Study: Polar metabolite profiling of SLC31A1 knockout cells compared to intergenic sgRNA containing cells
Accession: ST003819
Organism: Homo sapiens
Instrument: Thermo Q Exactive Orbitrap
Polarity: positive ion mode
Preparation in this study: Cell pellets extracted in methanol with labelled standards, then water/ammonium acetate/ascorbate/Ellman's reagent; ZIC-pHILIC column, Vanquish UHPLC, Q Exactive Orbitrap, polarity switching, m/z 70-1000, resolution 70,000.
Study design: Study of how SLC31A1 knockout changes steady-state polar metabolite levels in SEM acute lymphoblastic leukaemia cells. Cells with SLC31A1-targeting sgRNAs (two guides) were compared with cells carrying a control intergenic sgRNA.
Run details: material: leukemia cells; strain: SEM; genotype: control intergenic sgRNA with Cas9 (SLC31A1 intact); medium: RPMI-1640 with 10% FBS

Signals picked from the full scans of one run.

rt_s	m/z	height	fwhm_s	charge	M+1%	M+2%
535	178.123	3.0e5	102	-	-	-
535	171.138	1.8e5	40	-	-	-
535	198.112	1.8e5	197	-	-	-
535	120.044	1.6e5	13	-	-	-
535	343.164	1.4e5	8	-	-	-
536	98.984	6.0e5	7	-	-	-
536	175.072	4.6e5	12	-	-	-
536	432.143	4.1e5	8	-	-	-
536	255.058	2.9e5	12	-	-	-
536	167.081	1.5e5	39	-	-	-
537	215.066	9.4e5	15	-	-	-
537	405.209	5.0e5	14	-	-	-
537	197.056	3.3e5	24	-	-	-
537	343.153	3.2e5	10	-	-	-
537	86.096	2.8e5	6	-	-	-
537	71.073	2.8e5	9	-	-	-
537	416.001	1.4e5	36	-	-	-
537	80.049	1.3e5	13	-	-	-
537	277.179	1.3e5	22	-	-	-
537	179.037	1.1e5	9	-	-	-
537	393.102	1.0e5	7	-	-	-
538	288.055	4.8e5	17	-	-	-
538	196.064	2.4e5	10	-	-	-
538	186.087	2.3e5	16	-	-	-
538	198.040	2.0e5	16	-	-	-
538	240.099	1.5e5	10	-	-	-
538	248.076	1.4e5	18	-	-	-
538	128.071	1.3e5	16	-	-	-
538	370.196	1.3e5	12	-	-	-
538	90.057	1.2e5	7	-	-	-
539	132.062	9.5e5	5	-	-	-
539	212.105	3.8e5	12	-	-	-
539	173.092	2.4e5	22	-	-	-
539	420.318	2.1e5	52	-	-	-
539	305.067	1.9e5	9	-	-	-
539	132.056	1.8e5	8	-	-	-
539	199.180	1.6e5	16	-	-	-
539	397.040	1.4e5	7	-	-	-
539	157.170	1.3e5	18	-	-	-
539	357.062	1.1e5	23	-	-	-
539	306.098	1.0e5	6	-	-	-
541	358.114	7.8e5	9	-	-	-
541	363.069	7.4e5	8	1	15	-
541	211.019	7.1e5	20	-	-	-
541	132.107	5.1e5	9	-	-	-
541	385.052	3.0e5	12	-	-	-
541	521.120	1.7e5	9	-	-	-
541	665.164	1.6e5	12	-	-	-
541	135.089	1.6e5	8	-	-	-
541	226.180	1.1e5	14	-	-	-
542	218.066	5.9e5	9	-	-	-
542	200.055	5.7e5	17	-	-	-
542	141.999	2.9e5	12	-	-	-
542	521.103	2.3e5	14	-	-	-
542	357.118	2.1e5	8	-	-	-
542	182.045	2.0e5	13	-	-	-
542	362.073	2.0e5	5	-	-	-
542	379.043	1.9e5	10	-	-	-
542	235.092	1.7e5	16	-	-	-
542	93.059	1.6e5	8	-	-	-
542	312.092	1.4e5	15	-	-	-
542	430.136	1.4e5	8	-	-	-
542	242.066	1.3e5	10	-	-	-
542	126.091	1.2e5	14	-	-	-
542	537.098	1.1e5	9	-	-	-
542	384.055	1.1e5	6	-	-	-
542	434.142	1.1e5	5	-	-	-
543	217.129	3.1e5	10	-	-	-
543	333.102	2.5e5	12	-	-	-
543	370.987	2.4e5	18	-	-	-
543	316.059	2.0e5	16	-	-	-
543	379.029	1.9e5	12	-	-	-
543	212.109	1.8e5	9	-	-	-
543	131.082	1.5e5	10	-	-	-
543	149.044	1.4e5	9	-	-	-
543	227.066	1.1e5	14	-	-	-
543	173.117	1.0e5	13	-	-	-
544	192.087	5.4e5	14	-	-	-
544	377.052	3.6e5	25	-	-	-
544	178.071	2.2e5	14	-	-	-
544	229.082	1.9e5	12	-	-	-
544	241.034	1.6e5	10	-	-	-
544	134.045	1.5e5	10	-	-	-
544	234.185	1.3e5	16	-	-	-
544	117.076	1.2e5	13	-	-	-
544	331.002	1.2e5	14	-	-	-
544	272.076	1.2e5	8	-	-	-
544	258.060	1.2e5	9	-	-	-
545	293.010	5.7e5	15	-	-	-
545	212.084	4.1e5	27	-	-	-
545	208.081	3.6e5	14	-	-	-
545	194.066	3.1e5	12	-	-	-
545	303.068	2.9e5	10	-	-	-
545	270.054	2.9e5	15	-	-	-
545	258.054	2.5e5	21	-	-	-
545	101.017	1.5e5	21	-	-	-
545	328.186	1.2e5	6	-	-	-
545	297.057	1.1e5	8	-	-	-
545	366.032	1.1e5	8	-	-	-
545	186.040	1.1e5	12	-	-	-
545	374.045	1.0e5	9	-	-	-
545	280.038	1.0e5	14	-	-	-
545	157.061	1.0e5	15	-	-	-
546	155.045	9.7e5	9	-	-	-
546	188.103	4.5e5	13	-	-	-
546	212.087	3.9e5	13	-	-	-
546	207.047	2.3e5	16	-	-	-
546	180.087	1.9e5	14	-	-	-
546	292.014	1.5e5	13	-	-	-
546	237.108	1.3e5	12	-	-	-
546	275.087	1.3e5	13	-	-	-
546	146.081	1.3e5	15	-	-	-
546	211.071	1.1e5	27	-	-	-
547	231.047	7.4e5	7	-	-	-
547	280.102	6.1e5	14	-	-	-
547	119.045	5.9e5	13	-	-	-
547	371.041	5.8e5	18	-	-	-
547	261.058	5.5e5	10	-	-	-
547	148.060	5.2e5	14	-	-	-
547	544.174	3.7e5	12	1	20	-
547	377.202	2.8e5	8	-	-	-
547	166.071	2.7e5	14	-	-	-
547	194.102	2.2e5	10	-	-	-
547	212.176	1.7e5	28	-	-	-
547	226.993	1.6e5	18	-	-	-
547	296.085	1.4e5	13	-	-	-
547	268.102	1.3e5	16	-	-	-
547	174.076	1.1e5	10	-	-	-
547	278.086	1.1e5	13	-	-	-
547	259.092	1.1e5	9	-	-	-
547	163.071	1.0e5	7	-	-	-
549	72.081	5.8e5	13	-	-	-
549	176.092	4.3e5	14	-	-	-
549	329.145	3.4e5	9	-	-	-
549	192.040	2.7e5	9	-	-	-
549	381.145	2.5e5	7	-	-	-
549	339.107	2.1e5	7	-	-	-
549	326.012	1.6e5	7	-	-	-
549	222.097	1.5e5	13	-	-	-
549	502.136	1.3e5	8	-	-	-
549	266.087	1.1e5	14	-	-	-
550	345.076	3.1e5	12	-	-	-
550	189.123	1.5e5	16	-	-	-
550	559.157	1.3e5	7	-	-	-
550	566.155	1.1e5	15	-	-	-
551	358.071	3.8e5	21	-	-	-
551	147.095	3.2e5	6	-	-	-
551	426.047	2.2e5	10	-	-	-
551	250.988	1.6e5	17	-	-	-
551	251.000	1.2e5	8	-	-	-
551	310.049	1.1e5	17	-	-	-
551	158.045	1.0e5	23	-	-	-
552	279.159	2.5e5	50	-	-	-
552	132.102	1.8e5	25	-	-	-
552	170.096	1.6e5	150	-	-	-
552	374.130	1.3e5	7	-	-	-
552	664.456	1.2e5	15	-	-	-
552	128.082	1.1e5	7	-	-	-
553	229.118	5.7e5	12	-	-	-
554	304.161	1.9e5	15	-	-	-
554	251.046	1.1e5	40	-	-	-
554	145.134	1.1e5	16	-	-	-
556	185.032	5.1e5	13	-	-	-
556	73.789	2.6e5	10	-	-	-
556	147.063	2.2e5	12	-	-	-
556	139.018	2.0e5	44	-	-	-
556	236.136	1.8e5	9	-	-	-
557	147.028	1.1e6	13	-	-	-
557	130.009	1.0e6	7	-	-	-
557	191.040	6.6e5	8	-	-	-
557	542.068	5.3e5	12	-	-	-
557	686.095	4.4e5	7	-	-	-
557	110.027	4.1e5	10	-	-	-
557	428.035	4.1e5	8	-	-	-
557	147.064	3.0e5	15	-	-	-
557	130.038	2.8e5	10	-	-	-
557	210.072	1.8e5	9	-	-	-
557	524.057	1.7e5	14	-	-	-
557	75.031	1.6e5	10	-	-	-
558	152.032	4.6e5	10	-	-	-
558	315.114	3.9e5	7	-	-	-
558	155.107	3.9e5	182	-	-	-
558	809.518	1.7e5	15	-	-	-
558	85.028	1.5e5	17	-	-	-
559	235.634	8.0e5	13	-	-	-
559	151.048	7.3e5	12	-	-	-
559	293.145	6.8e5	8	-	-	-
559	358.163	4.6e5	10	-	-	-
559	85.052	3.5e5	7	-	-	-
559	80.049	2.5e5	14	-	-	-
559	315.127	2.1e5	8	-	-	-
559	470.260	1.5e5	9	-	-	-
559	137.096	1.1e5	38	-	-	-
560	224.128	1.5e5	45	-	-	-
561	225.053	5.6e5	15	-	-	-
561	220.081	5.0e5	9	-	-	-
561	130.059	4.1e5	10	-	-	-
561	147.086	3.9e5	14	-	-	-
561	147.088	3.6e5	12	-	-	-
561	190.118	2.3e5	8	-	-	-
561	433.330	2.1e5	47	-	-	-
561	165.113	1.9e5	5	-	-	-
561	173.081	1.5e5	14	-	-	-
561	172.073	1.3e5	8	-	-	-
563	130.033	2.9e5	6	-	-	-
563	147.056	2.9e5	13	-	-	-
563	130.065	2.3e5	15	-	-	-
563	112.039	2.1e5	15	-	-	-
563	130.022	1.9e5	12	-	-	-
563	243.097	1.4e5	22	-	-	-
563	147.054	1.4e5	8	-	-	-
563	199.180	1.4e5	25	-	-	-
563	130.031	1.2e5	12	-	-	-
563	312.092	1.2e5	5	-	-	-
563	420.331	1.1e5	25	-	-	-
564	398.033	1.8e5	9	-	-	-
564	124.041	1.3e5	13	-	-	-
564	191.055	1.3e5	9	-	-	-
564	185.960	1.2e5	7	-	-	-
565	124.087	7.8e5	416	-	-	-
565	167.048	4.1e5	13	-	-	-
565	108.011	1.4e5	8	-	-	-
565	201.087	1.3e5	21	-	-	-
566	173.044	6.7e5	10	-	-	-
566	212.084	2.7e5	8	-	-	-
566	176.103	2.3e5	8	-	-	-
566	259.092	1.8e5	8	-	-	-
566	389.177	1.7e5	6	-	-	-
566	252.159	1.3e5	8	-	-	-
566	344.065	1.0e5	7	-	-	-
567	148.004	4.9e5	12	-	-	-
567	420.015	1.3e5	9	-	-	-
567	326.280	1.1e5	7	-	-	-
568	116.034	8.7e5	9	-	-	-
568	169.986	5.7e5	16	-	-	-
568	473.119	4.7e5	12	-	-	-
568	88.039	3.5e5	10	-	-	-
568	74.023	2.7e5	10	-	-	-
568	280.045	2.2e5	8	-	-	-
568	213.037	1.3e5	7	-	-	-
568	306.060	1.2e5	12	-	-	-
568	158.081	1.1e5	17	-	-	-
568	134.058	1.1e5	8	-	-	-
569	231.097	3.5e5	14	-	-	-
569	171.017	2.3e5	9	-	-	-
569	157.061	2.0e5	19	-	-	-
569	324.071	1.7e5	16	-	-	-
569	211.038	1.7e5	7	-	-	-
569	161.044	1.3e5	9	-	-	-
569	260.076	1.2e5	15	-	-	-
571	177.025	3.1e5	9	-	-	-
571	129.102	2.2e5	16	-	-	-
571	163.050	1.6e5	13	-	-	-
571	72.044	1.6e5	14	-	-	-
571	213.087	1.5e5	32	-	-	-
571	181.061	1.5e5	15	-	-	-
572	342.102	6.0e5	14	1	17	-
572	199.071	4.7e5	12	-	-	-
572	244.165	2.3e5	31	-	-	-
572	191.066	2.1e5	15	-	-	-
572	134.045	1.8e5	10	-	-	-
572	431.079	1.3e5	14	-	-	-
572	365.105	1.3e5	17	-	-	-
572	247.045	1.2e5	8	-	-	-
572	262.092	1.1e5	15	-	-	-
572	192.131	1.0e5	17	-	-	-
572	135.055	1.0e5	20	-	-	-
573	172.060	8.5e5	10	-	-	-
573	245.077	5.9e5	12	-	-	-
573	347.058	2.7e5	13	-	-	-
573	144.065	2.0e5	14	-	-	-
573	227.148	1.5e5	12	-	-	-
573	268.103	1.4e5	20	-	-	-
573	227.066	1.3e5	13	-	-	-
573	189.087	1.3e5	21	-	-	-
573	304.023	1.1e5	17	-	-	-
574	247.092	4.6e5	12	-	-	-
574	285.069	3.9e5	10	-	-	-
574	201.039	3.3e5	9	-	-	-
574	100.076	3.1e5	10	-	-	-
574	248.124	2.3e5	15	-	-	-
574	228.027	1.9e5	8	-	-	-
574	255.058	1.4e5	12	-	-	-
574	220.133	1.3e5	23	-	-	-
574	125.023	1.3e5	12	-	-	-
574	124.041	1.3e5	13	-	-	-
574	319.063	1.2e5	10	-	-	-
575	101.060	1.1e6	21	-	-	-
575	162.076	4.6e5	16	-	-	-
575	263.074	2.9e5	10	-	-	-
575	227.102	1.5e5	21	-	-	-
575	277.102	1.2e5	14	-	-	-
575	310.049	1.1e5	17	-	-	-
575	219.174	1.0e5	21	-	-	-
576	203.114	1.1e6	10	1	11	-
576	146.980	5.3e5	35	-	-	-
576	182.045	2.0e5	10	-	-	-
576	128.071	1.8e5	13	-	-	-
576	250.988	1.7e5	22	-	-	-
576	125.038	1.7e5	55	-	-	-
576	217.082	1.7e5	23	-	-	-
576	361.171	1.6e5	12	-	-	-
576	277.179	1.3e5	21	-	-	-
576	338.341	1.2e5	14	-	-	-
576	228.050	1.1e5	19	-	-	-
576	338.085	1.0e5	21	-	-	-
578	200.055	9.2e5	12	1	10	-
578	227.114	4.7e5	10	-	-	-
578	235.080	2.0e5	16	-	-	-
578	211.071	1.8e5	12	-	-	-
578	164.091	1.7e5	23	-	-	-
578	238.092	1.7e5	13	-	-	-
578	100.112	1.5e5	24	-	-	-
578	155.034	1.4e5	22	-	-	-
578	125.107	1.4e5	21	-	-	-
578	230.066	1.2e5	15	-	-	-
578	176.092	1.1e5	15	-	-	-
579	215.066	4.9e5	14	-	-	-
579	333.176	3.2e5	9	-	-	-
579	261.121	2.7e5	10	-	-	-
579	391.193	2.2e5	12	-	-	-
579	302.098	1.9e5	10	-	-	-
579	254.087	1.8e5	8	-	-	-
579	377.049	1.8e5	14	-	-	-
579	180.086	1.7e5	15	-	-	-
579	267.097	1.5e5	8	-	-	-
579	154.086	1.4e5	19	-	-	-
579	153.066	1.2e5	17	-	-	-
579	256.045	1.2e5	10	-	-	-
579	403.192	1.1e5	6	-	-	-
580	106.050	9.2e5	5	-	-	-
580	259.042	2.4e5	9	-	-	-
580	166.071	2.3e5	19	-	-	-
580	243.965	1.9e5	10	-	-	-
580	104.109	1.6e5	20	-	-	-
580	230.140	1.3e5	21	-	-	-
580	120.044	1.3e5	8	-	-	-
581	136.062	7.5e5	12	-	-	-
581	307.113	3.0e5	10	-	-	-
581	117.066	1.7e5	10	-	-	-
581	175.071	1.5e5	8	-	-	-
581	290.098	1.2e5	6	-	-	-
582	129.139	4.8e5	53	-	-	-
582	175.108	1.8e5	6	-	-	-
582	100.039	1.8e5	20	-	-	-
582	544.174	1.8e5	15	-	-	-
583	250.051	7.4e5	17	-	-	-
583	425.044	2.6e5	12	-	-	-
585	95.060	4.8e5	19	-	-	-
585	238.045	2.9e5	7	-	-	-
585	375.089	2.5e5	5	-	-	-
586	90.091	2.6e5	46	-	-	-
587	366.023	3.9e5	17	-	-	-
587	247.140	3.8e5	8	-	-	-
587	277.199	3.5e5	6	-	-	-
587	168.069	3.2e5	20	-	-	-
588	264.054	9.1e5	22	-	-	-
588	80.973	5.6e5	8	-	-	-
589	148.066	1.1e6	14	-	-	-
589	136.064	1.1e6	7	-	-	-
589	148.109	5.5e5	9	-	-	-
589	378.123	5.4e5	8	-	-	-
589	473.138	3.3e5	14	-	-	-
589	89.055	3.2e5	14	-	-	-
590	339.107	8.8e5	9	-	-	-
590	202.977	7.1e5	14	-	-	-
590	156.042	6.7e5	14	-	-	-
590	166.062	6.4e5	12	-	-	-
590	85.028	4.1e5	13	-	-	-
590	131.047	3.9e5	13	-	-	-
590	244.040	3.7e5	6	-	-	-
590	353.107	2.8e5	13	-	-	-
590	130.089	2.8e5	14	-	-	-
590	131.107	2.4e5	79	-	-	-
591	166.026	1.1e6	14	-	-	-
591	131.034	8.3e5	9	-	-	-
591	80.973	8.1e5	7	-	-	-
591	149.057	7.3e5	9	-	-	-
591	445.977	3.4e5	50	-	-	-
593	71.073	7.4e5	16	-	-	-
593	140.011	7.4e5	13	-	-	-
593	178.122	3.7e5	15	-	-	-
593	265.079	2.9e5	16	-	-	-
593	107.065	2.4e5	12	-	-	-
594	353.095	8.0e5	12	-	-	-
594	449.087	4.6e5	10	-	-	-
594	329.005	4.0e5	155	-	-	-
595	122.071	5.7e5	22	-	-	-
595	286.591	5.5e5	15	-	-	-
595	176.055	4.3e5	10	-	-	-
595	158.045	3.1e5	8	-	-	-
595	139.018	2.3e5	12	-	-	-
595	71.072	2.2e5	18	-	-	-
596	190.108	5.9e5	8	-	-	-
597	284.032	9.2e5	31	-	-	-
597	355.068	3.7e5	10	-	-	-
597	342.024	2.0e5	18	-	-	-
598	220.082	1.1e6	14	-	-	-
598	202.180	5.0e5	763	-	-	-
598	120.102	1.8e5	16	-	-	-
